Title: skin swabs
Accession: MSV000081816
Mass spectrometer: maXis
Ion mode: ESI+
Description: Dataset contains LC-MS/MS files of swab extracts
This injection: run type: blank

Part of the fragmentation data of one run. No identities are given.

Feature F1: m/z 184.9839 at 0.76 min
112.9741 [32]
114.9571 [25]
116.9732 [41]
117.9776 [50]
119.9312 [16]
125.9925 [21]
127.9759 [51]
128.9433 [15]
135.9885 [24]
137.9849 [15]
140.9882 [19]
141.9595 [35]
143.9597 [100]
145.9323 [34]
154.9562 [15]
159.9666 [17]
160.9730 [27]
161.9701 [80]
163.9388 [81]
163.9584 [18]
178.9564 [18]
181.9492 [17]

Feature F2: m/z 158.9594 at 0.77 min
88.9921 [26]
97.9698 [63]
113.9632 [17]
116.9761 [28]
118.9373 [4]
128.9472 [40]
131.9709 [23]
135.9471 [18]
141.9586 [100]
146.9613 [20]
153.9648 [18]
154.9663 [15]
158.9587 [15]

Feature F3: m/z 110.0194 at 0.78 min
90.0144 [76]
99.0158 [61]
110.0176 [100]

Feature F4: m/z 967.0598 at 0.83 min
228.9134 [3]
229.9327 [2]
319.9286 [2]
321.9228 [2]
331.9708 [2]
339.9384 [1]
431.9520 [2]
433.9437 [5]
544.4957 [1]
565.9625 [2]
585.9183 [2]
630.3748 [2]
635.9696 [2]
644.0300 [1]
677.9850 [4]
769.9787 [2]
789.9976 [10]
790.9943 [3]
906.8307 [2]
922.0130 [100]
923.0125 [18]
924.0175 [5]

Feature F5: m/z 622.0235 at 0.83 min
227.9810 [12]
229.9079 [8]
233.0080 [8]
251.9347 [12]
274.9267 [19]
285.9488 [8]
287.9409 [12]
289.9300 [9]
290.9271 [10]
323.8336 [8]
332.9272 [9]
345.0018 [9]
350.9714 [8]
352.0179 [10]
393.9656 [8]
396.9485 [10]
398.9542 [9]
413.9728 [8]
478.0020 [13]
539.9920 [14]
543.6765 [11]
622.0294 [100]

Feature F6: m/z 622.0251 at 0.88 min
227.9282 [4]
229.9329 [6]
243.9344 [4]
246.9194 [6]
269.9377 [5]
272.9309 [9]
289.9419 [4]
290.9268 [4]
329.9609 [5]
331.9692 [5]
345.2071 [4]
415.9708 [6]
453.9561 [4]
475.9934 [7]
477.9823 [7]
494.0396 [5]
515.1537 [5]
519.9926 [4]
558.0150 [12]
565.1666 [4]
606.8408 [6]
622.0300 [100]

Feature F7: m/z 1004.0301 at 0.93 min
80.9525 [23]
180.0737 [25]
493.8602 [22]
626.7119 [16]
641.0792 [6]
669.8674 [11]
806.7365 [13]
938.1370 [10]
943.9869 [100]
944.9921 [44]
945.9753 [11]
946.0270 [17]
949.1255 [5]

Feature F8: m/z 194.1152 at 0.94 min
131.0865 [24]
135.0421 [18]
141.9837 [23]
151.9357 [10]
194.1174 [100]

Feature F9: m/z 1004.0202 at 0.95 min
228.1193 [14]
319.0163 [11]
417.9626 [7]
531.5720 [7]
550.9141 [3]
557.7122 [2]
562.8709 [13]
576.5032 [13]
578.6613 [4]
598.6725 [12]
733.8849 [12]
777.3220 [5]
879.9673 [3]
937.7714 [7]
943.8107 [6]
943.9125 [12]
943.9911 [100]
944.0742 [14]
944.1492 [15]
945.0302 [7]
945.9847 [9]
985.0062 [8]

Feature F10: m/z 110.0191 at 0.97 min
89.5050 [63]
91.2527 [12]
97.5160 [30]
98.5120 [100]
99.0118 [38]
99.1801 [6]
99.2515 [5]
99.5300 [33]

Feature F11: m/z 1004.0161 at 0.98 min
228.1252 [14]
489.9095 [18]
545.5041 [22]
586.0308 [10]
640.6566 [12]
769.3069 [20]
779.7957 [8]
844.9778 [11]
922.0248 [9]
926.7214 [7]
943.9921 [100]
944.0681 [16]
944.1406 [10]
944.9613 [12]
945.0114 [44]
955.4499 [4]

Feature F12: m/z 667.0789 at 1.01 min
208.9653 [7]
227.9314 [6]
234.9317 [7]
289.9389 [6]
290.9162 [4]
327.9527 [9]
333.9678 [8]
367.7559 [4]
435.9727 [7]
455.9865 [10]
477.9924 [8]
516.9310 [7]
539.9959 [10]
545.8749 [3]
586.7289 [8]
621.9647 [5]
622.0319 [100]
622.0867 [12]
623.0324 [15]

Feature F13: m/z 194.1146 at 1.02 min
176.0360 [100]

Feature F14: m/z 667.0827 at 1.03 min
206.9688 [7]
290.9614 [10]
393.9637 [7]
455.9906 [8]
473.7339 [5]
476.9144 [7]
477.9838 [6]
522.2311 [6]
538.8925 [8]
539.9932 [8]
540.5305 [2]
541.0524 [9]
577.6762 [10]
622.0311 [100]
623.0408 [32]
633.1174 [4]

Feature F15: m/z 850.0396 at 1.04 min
164.9225 [21]
228.1170 [22]
228.9054 [26]
245.9318 [15]
274.0583 [23]
328.9763 [20]
465.8737 [23]
543.9437 [3]
545.6871 [14]
563.9545 [4]
576.8445 [14]
644.8184 [11]
647.7927 [13]
675.9874 [14]
695.9822 [10]
757.6128 [10]
808.0062 [100]
808.0736 [17]
808.1362 [4]
809.4474 [8]
812.9948 [7]
850.0421 [33]

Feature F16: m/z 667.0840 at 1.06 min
227.9222 [8]
228.1192 [6]
289.9551 [13]
291.9317 [7]
362.0061 [8]
386.0930 [9]
393.0625 [9]
393.9667 [11]
396.9718 [7]
413.9494 [11]
418.9287 [5]
457.0867 [9]
477.9866 [6]
540.0300 [10]
544.9694 [7]
558.0184 [13]
602.0341 [9]
604.0962 [5]
622.0267 [100]
622.0925 [10]
623.0295 [22]
624.0455 [12]

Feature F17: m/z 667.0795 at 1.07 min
269.9301 [5]
287.9434 [10]
288.9882 [13]
331.9008 [9]
340.8374 [13]
346.9070 [9]
415.9779 [21]
444.8382 [7]
456.9908 [12]
475.9944 [19]
496.0068 [15]
539.9742 [9]
551.9067 [8]
558.0220 [13]
561.6514 [5]
575.9707 [10]
592.5432 [9]
596.0099 [5]
606.7347 [5]
622.0298 [100]
623.0321 [24]
623.3881 [3]

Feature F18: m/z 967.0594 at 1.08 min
245.9292 [1]
246.9211 [2]
321.9318 [2]
328.9732 [1]
340.9403 [2]
343.9419 [1]
358.9507 [2]
432.9521 [1]
436.8650 [1]
436.9368 [2]
563.9575 [1]
563.9927 [2]
565.9613 [3]
566.9640 [1]
677.9788 [4]
789.9773 [11]
921.8595 [2]
921.9340 [2]
922.0103 [100]
922.2231 [2]
923.0125 [26]
924.0071 [2]

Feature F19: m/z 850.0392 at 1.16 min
180.8885 [17]
217.9698 [18]
227.9143 [18]
228.1170 [25]
257.9446 [14]
460.0047 [15]
470.9103 [17]
478.6771 [14]
523.9557 [23]
675.9968 [35]
720.9322 [28]
760.5867 [12]
792.9604 [12]
807.9980 [100]
808.2205 [6]
809.0239 [9]
809.6089 [5]
814.3881 [14]
840.9562 [7]
850.0354 [15]

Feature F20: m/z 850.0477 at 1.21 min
175.9891 [23]
222.0057 [19]
229.9245 [10]
237.9490 [9]
245.9521 [29]
319.9382 [10]
433.9467 [10]
478.9607 [14]
506.9219 [10]
544.9363 [8]
563.9505 [12]
581.7977 [6]
676.0384 [10]
679.8061 [9]
680.4554 [5]
715.6618 [4]
739.8906 [7]
775.0641 [9]
805.8251 [5]
807.9962 [100]
809.0046 [10]
850.0480 [27]

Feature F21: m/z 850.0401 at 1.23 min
228.1240 [33]
256.1189 [28]
336.8270 [23]
391.9964 [18]
460.9782 [19]
471.9840 [34]
534.7947 [8]
543.9539 [32]
563.9858 [22]
584.9655 [21]
646.5540 [8]
712.6050 [15]
718.5402 [27]
798.6648 [19]
807.9960 [100]
808.1026 [34]
808.3942 [10]
808.9796 [25]
809.0198 [33]
810.0215 [9]
810.3839 [9]
811.8265 [22]

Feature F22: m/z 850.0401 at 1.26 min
229.1288 [37]
327.9848 [22]
371.9305 [21]
443.2626 [22]
486.8848 [34]
496.7545 [31]
544.0427 [43]
563.9630 [21]
584.9734 [34]
627.9875 [17]
705.9965 [22]
808.0022 [100]
808.0750 [5]
809.0256 [76]
850.0443 [53]

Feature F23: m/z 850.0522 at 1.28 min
228.1225 [35]
229.1260 [20]
247.9334 [17]
306.9970 [28]
371.9648 [29]
512.9131 [16]
517.9020 [5]
543.9237 [9]
670.6855 [31]
676.0126 [13]
676.0555 [33]
677.9842 [16]
695.9722 [18]
759.7429 [5]
783.6833 [18]
808.0125 [100]
808.9998 [35]
809.9937 [24]

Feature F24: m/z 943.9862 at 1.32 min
175.0744 [11]
228.1171 [5]
445.9763 [4]
578.7909 [4]
610.7818 [3]
619.9274 [7]
621.9376 [5]
705.7287 [5]
753.6577 [3]
754.0660 [3]
756.3850 [3]
808.9959 [6]
820.5807 [3]
848.6437 [6]
894.7448 [5]
935.1495 [6]
936.8937 [4]
943.9891 [100]

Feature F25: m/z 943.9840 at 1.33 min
299.9712 [8]
305.8355 [9]
433.2692 [7]
471.9000 [5]
517.7371 [5]
717.4103 [8]
760.7302 [3]
780.8351 [5]
836.0707 [5]
903.1949 [5]
943.9919 [100]

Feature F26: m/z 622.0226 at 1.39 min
153.0604 [4]
165.9709 [2]
229.9188 [3]
245.9434 [7]
252.9301 [4]
269.9379 [5]
285.9480 [11]
286.7147 [2]
287.9529 [4]
288.9415 [3]
316.9494 [3]
331.9527 [7]
351.9671 [8]
391.8262 [3]
393.9554 [3]
413.9848 [3]
456.0551 [3]
475.9882 [3]
526.0761 [3]
539.9927 [3]
580.7226 [5]
622.0278 [100]

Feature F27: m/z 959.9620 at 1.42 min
228.1080 [21]
573.8326 [15]
597.8909 [7]
597.9929 [6]
611.3470 [11]
656.6759 [15]
843.7909 [14]
871.2532 [13]
873.0555 [14]
957.9883 [14]
959.9660 [100]

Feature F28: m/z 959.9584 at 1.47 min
126.0343 [14]
226.1156 [13]
355.0674 [9]
459.8181 [12]
478.8481 [20]
608.7532 [13]
619.9304 [12]
707.9268 [14]
793.6581 [22]
802.5036 [20]
818.7122 [11]
959.9575 [100]

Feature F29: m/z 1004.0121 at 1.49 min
228.1145 [13]
229.1219 [9]
287.1315 [3]
572.7391 [7]
583.5861 [8]
584.8660 [6]
625.3674 [3]
667.6661 [9]
701.0099 [5]
727.7756 [7]
782.8066 [5]
800.8299 [12]
857.9894 [7]
889.4149 [7]
943.9795 [100]
944.8244 [6]
944.9852 [41]
945.9916 [7]
948.4359 [5]
950.0784 [12]
967.7567 [8]
996.5728 [7]

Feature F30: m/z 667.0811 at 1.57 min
227.9257 [4]
229.9239 [15]
252.9866 [11]
272.9369 [13]
289.9346 [12]
333.9598 [17]
435.9888 [12]
455.9843 [10]
466.7420 [17]
475.9890 [14]
478.0035 [20]
530.6582 [4]
580.8596 [9]
586.7437 [10]
608.5856 [8]
621.9551 [25]
622.0294 [100]
623.0318 [40]
624.0246 [10]
665.1688 [5]

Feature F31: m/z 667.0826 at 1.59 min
165.9466 [10]
247.9486 [11]
267.9456 [12]
268.1936 [1]
334.0292 [5]
351.9765 [7]
373.9577 [5]
393.9693 [6]
413.9885 [5]
463.3828 [6]
535.0496 [8]
540.0151 [10]
558.0176 [4]
559.0000 [4]
580.3424 [3]
580.4517 [4]
582.7399 [3]
621.9465 [2]
622.0248 [100]
622.1453 [9]
623.0316 [22]
651.7772 [7]

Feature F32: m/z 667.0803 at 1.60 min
227.9351 [14]
229.9227 [8]
290.9300 [7]
311.9522 [10]
315.8895 [13]
331.0030 [10]
351.9508 [8]
413.9696 [10]
443.7691 [11]
461.0807 [12]
477.9906 [13]
539.9982 [12]
540.0298 [10]
557.9973 [11]
605.3154 [13]
622.0300 [100]
623.0426 [20]
624.0103 [8]

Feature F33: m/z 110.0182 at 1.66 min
87.0040 [5]
89.5080 [54]
98.5118 [100]
107.5143 [39]
110.0207 [87]

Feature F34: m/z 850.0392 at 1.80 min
228.1225 [29]
230.9240 [13]
339.9452 [7]
431.9416 [11]
452.9447 [12]
461.1030 [13]
471.8989 [6]
522.8774 [8]
523.9409 [14]
536.9653 [16]
583.9600 [9]
603.6390 [12]
726.1840 [16]
766.6168 [9]
800.3188 [7]
807.9942 [100]
808.3053 [3]
809.0021 [28]

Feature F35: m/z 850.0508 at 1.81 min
226.1168 [24]
229.1204 [42]
245.9395 [21]
247.9262 [16]
311.7342 [26]
391.9407 [18]
486.9019 [26]
523.9516 [15]
563.9695 [35]
583.9667 [26]
595.8944 [23]
617.6343 [14]
644.0275 [19]
650.7289 [18]
675.9234 [21]
722.2361 [27]
807.9984 [100]
808.9134 [16]
809.0114 [31]
809.9969 [17]
810.0629 [15]
816.1562 [21]

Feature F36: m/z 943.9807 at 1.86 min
195.1005 [19]
516.8849 [74]
570.0945 [75]
604.7983 [33]
661.6569 [42]
710.8451 [50]
720.2535 [59]
741.4265 [39]
749.9631 [85]
763.1473 [100]
767.9031 [42]
809.7213 [36]
854.9359 [41]
903.6857 [42]

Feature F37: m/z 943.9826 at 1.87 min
340.6869 [2]
528.0707 [8]
646.7314 [7]
703.4439 [6]
720.8389 [3]
747.7103 [6]
813.6107 [6]
823.9360 [7]
825.1509 [6]
880.8834 [3]
886.5267 [4]
908.4080 [6]
927.7063 [3]
937.8804 [4]
943.9949 [100]

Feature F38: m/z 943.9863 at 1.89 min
229.1167 [9]
514.7180 [9]
616.8379 [10]
716.0914 [7]
747.6069 [6]
750.8203 [4]
794.6096 [4]
797.9528 [5]
835.6502 [5]
846.7460 [4]
852.1148 [4]
943.9921 [100]

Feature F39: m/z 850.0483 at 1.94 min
226.1131 [27]
299.9256 [10]
319.9418 [32]
329.9817 [14]
358.9982 [8]
440.0141 [5]
543.7736 [11]
617.7859 [13]
635.9624 [14]
675.9827 [17]
700.9857 [14]
721.9103 [9]
740.0741 [4]
807.9933 [100]
808.1331 [13]
813.8422 [14]
813.8818 [15]
850.0400 [38]

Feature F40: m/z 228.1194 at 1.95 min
83.0201 [84]
141.9601 [82]
172.0336 [30]
186.9588 [80]
186.9807 [100]

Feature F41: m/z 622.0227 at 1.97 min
229.9199 [10]
234.7821 [3]
242.9258 [5]
246.9142 [3]
248.9819 [3]
267.9400 [9]
274.9346 [5]
277.8943 [6]
289.9425 [5]
305.9601 [5]
310.9260 [5]
311.9510 [4]
329.9218 [5]
329.9757 [6]
431.9756 [3]
438.4935 [6]
455.9747 [3]
456.0261 [4]
477.9990 [3]
540.0150 [7]
558.0359 [4]
622.0295 [100]

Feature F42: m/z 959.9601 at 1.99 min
228.1219 [47]
429.8782 [11]
506.9156 [25]
559.8612 [16]
657.9016 [8]
687.1553 [9]
719.0191 [19]
825.9144 [14]
852.8843 [23]
888.6233 [21]
922.0040 [12]
954.6368 [17]
959.9637 [100]

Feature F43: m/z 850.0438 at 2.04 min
136.0611 [32]
166.9701 [39]
228.1185 [61]
256.1147 [43]
322.9772 [17]
327.9787 [12]
431.9465 [5]
432.8743 [20]
596.2635 [26]
675.9857 [18]
700.0773 [13]
742.5413 [19]
808.0006 [62]
808.3844 [6]
809.0056 [18]
809.9694 [16]
838.9153 [18]
850.0488 [100]

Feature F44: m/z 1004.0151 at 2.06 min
83.0204 [19]
228.1207 [19]
244.8702 [9]
290.7874 [9]
487.8112 [10]
545.0217 [5]
563.0102 [13]
590.9112 [14]
820.5922 [8]
888.5065 [7]
922.0138 [9]
943.9917 [100]
944.2397 [16]
944.9984 [31]
951.3127 [3]
965.7486 [5]
972.8644 [4]

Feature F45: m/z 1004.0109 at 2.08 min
449.9042 [10]
491.9554 [6]
848.8931 [5]
900.6368 [5]
943.9960 [100]
945.0129 [22]
945.1866 [4]
986.0409 [4]

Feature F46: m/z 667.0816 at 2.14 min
185.0369 [8]
228.1251 [11]
264.0386 [13]
352.2518 [11]
402.7557 [13]
455.1410 [9]
475.9877 [9]
477.9918 [12]
535.1137 [7]
539.1021 [12]
570.0504 [12]
619.1965 [3]
621.9778 [9]
622.0306 [100]
622.0883 [12]
623.0338 [29]
624.7090 [3]
624.9802 [7]
625.0335 [3]

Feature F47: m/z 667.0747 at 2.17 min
245.9371 [9]
249.9008 [10]
274.9306 [7]
290.9376 [5]
390.0497 [10]
412.7414 [9]
413.9442 [8]
415.9672 [5]
447.0379 [6]
458.9023 [7]
475.9871 [14]
539.1235 [6]
540.0202 [17]
567.0663 [6]
567.8166 [9]
608.0275 [6]
622.0232 [100]
623.0240 [30]
626.4335 [3]
645.7697 [6]
664.1009 [9]
664.3583 [8]

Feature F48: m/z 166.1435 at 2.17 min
117.1113 [18]
125.9865 [16]
126.9762 [16]
143.0383 [18]
149.0792 [20]
149.1201 [100]
166.1427 [13]

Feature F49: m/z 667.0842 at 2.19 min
241.1394 [8]
242.7819 [4]
270.9890 [7]
286.0258 [9]
329.9701 [11]
331.9549 [10]
352.9468 [7]
375.9746 [8]
393.9691 [7]
413.2037 [7]
434.9644 [7]
494.0341 [6]
540.0234 [5]
553.8027 [4]
587.2655 [10]
592.8269 [6]
621.0391 [6]
622.0300 [100]
622.0876 [10]
622.1193 [9]
623.0357 [15]
650.8184 [4]

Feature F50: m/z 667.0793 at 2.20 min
269.9379 [10]
282.9875 [5]
320.0491 [8]
330.9509 [4]
338.0201 [5]
351.9567 [10]
385.0074 [6]
395.9662 [4]
398.9336 [7]
413.9695 [5]
428.0249 [7]
455.9872 [5]
477.9767 [5]
558.0088 [7]
585.2274 [3]
591.6351 [8]
592.8055 [5]
611.2922 [7]
622.0293 [100]
622.3236 [6]
623.0327 [14]
624.0278 [5]

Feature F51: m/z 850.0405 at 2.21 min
171.0981 [13]
228.1266 [9]
228.9074 [15]
353.8837 [10]
362.8325 [21]
412.7714 [10]
442.7975 [11]
560.7177 [9]
563.9766 [13]
572.8550 [6]
586.9188 [7]
595.0646 [6]
655.9680 [10]
774.6270 [5]
795.1108 [7]
807.9981 [100]
808.3302 [5]
808.5186 [5]
809.0036 [9]
810.0197 [12]
847.4559 [9]
850.0420 [42]

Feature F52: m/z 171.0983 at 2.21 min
147.9441 [17]
171.0984 [100]

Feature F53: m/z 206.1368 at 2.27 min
76.0734 [46]
188.1272 [100]

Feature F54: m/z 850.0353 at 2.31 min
159.1180 [15]
175.9956 [14]
185.1208 [13]
207.1316 [14]
213.1530 [12]
226.1020 [12]
227.9206 [18]
228.1198 [25]
228.2091 [22]
233.0750 [19]
367.2384 [18]
431.9773 [14]
563.9626 [18]
564.9570 [15]
580.3560 [12]
589.7285 [19]
592.2291 [14]
667.0483 [13]
808.0018 [100]
808.0831 [14]
808.9970 [14]
850.0302 [35]

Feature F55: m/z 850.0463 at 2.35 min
193.1228 [18]
221.1167 [22]
228.1231 [48]
230.1323 [22]
235.9765 [19]
253.1605 [26]
259.1682 [25]
259.9686 [21]
319.9209 [24]
411.9559 [18]
468.8658 [18]
481.9697 [18]
505.6820 [20]
517.2961 [20]
523.9561 [21]
569.4973 [23]
592.2490 [22]
676.9956 [19]
807.9988 [100]
808.9936 [22]
815.4654 [22]
850.0377 [51]

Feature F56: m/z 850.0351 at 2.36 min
201.1289 [11]
228.1207 [15]
244.9230 [11]
245.1543 [6]
265.1316 [2]
309.9232 [7]
319.9335 [8]
451.9406 [14]
547.8405 [6]
564.9662 [11]
576.0217 [15]
580.4187 [5]
642.0270 [6]
675.8125 [2]
675.9860 [6]
763.8502 [4]
808.0031 [100]
808.9969 [20]
811.7213 [3]
850.0428 [10]

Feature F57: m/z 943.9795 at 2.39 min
299.1672 [45]
348.8047 [67]
386.2365 [19]
430.9200 [35]
433.2469 [68]
437.2618 [62]
443.7048 [15]
566.9285 [34]
605.7900 [27]
733.0837 [58]
735.7118 [45]
777.7872 [51]
806.6866 [46]
891.9416 [100]
927.5766 [19]
934.1343 [31]

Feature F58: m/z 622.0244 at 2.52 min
227.9292 [5]
228.9096 [3]
234.9510 [5]
248.9744 [3]
270.9189 [3]
291.9408 [3]
314.9505 [3]
329.9682 [3]
342.7153 [3]
394.9784 [3]
415.9813 [3]
416.9648 [4]
426.9928 [3]
431.0944 [3]
457.9776 [4]
475.0063 [4]
477.9914 [4]
504.9546 [4]
540.0134 [10]
558.0130 [7]
615.8497 [6]
622.0280 [100]

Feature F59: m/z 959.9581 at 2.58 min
125.0312 [19]
234.0124 [25]
311.7408 [18]
328.9763 [25]
451.0083 [18]
539.0698 [8]
548.9020 [19]
550.8654 [9]
591.8297 [8]
751.7466 [18]
823.5856 [11]
859.3548 [16]
869.1887 [4]
874.0364 [12]
881.8391 [20]
914.1214 [16]
933.9037 [7]
937.6542 [11]
950.0098 [12]
957.9672 [9]
959.9535 [100]

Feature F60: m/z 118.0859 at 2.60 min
100.0731 [11]
118.0850 [100]

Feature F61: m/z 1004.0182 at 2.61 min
208.0858 [13]
234.0240 [27]
318.9316 [6]
526.8257 [14]
539.8655 [5]
550.7392 [17]
673.9409 [12]
686.9246 [4]
760.3765 [15]
797.5688 [11]
832.1990 [10]
883.6430 [26]
907.7043 [13]
922.9988 [5]
943.9949 [100]
944.9839 [38]
949.8120 [3]

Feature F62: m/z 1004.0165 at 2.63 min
169.0908 [11]
199.0969 [14]
228.1247 [15]
466.0588 [17]
501.1171 [12]
529.3480 [13]
551.3669 [11]
572.6863 [6]
574.9033 [8]
595.0591 [10]
646.4476 [23]
651.7100 [10]
734.7184 [7]
782.4753 [20]
796.7271 [10]
835.0529 [7]
911.9069 [7]
922.0121 [12]
943.9028 [11]
943.9943 [100]
944.0867 [13]
944.9938 [60]

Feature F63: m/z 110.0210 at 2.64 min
98.5107 [100]
99.1239 [5]
100.0824 [3]
107.5201 [13]
110.0180 [25]
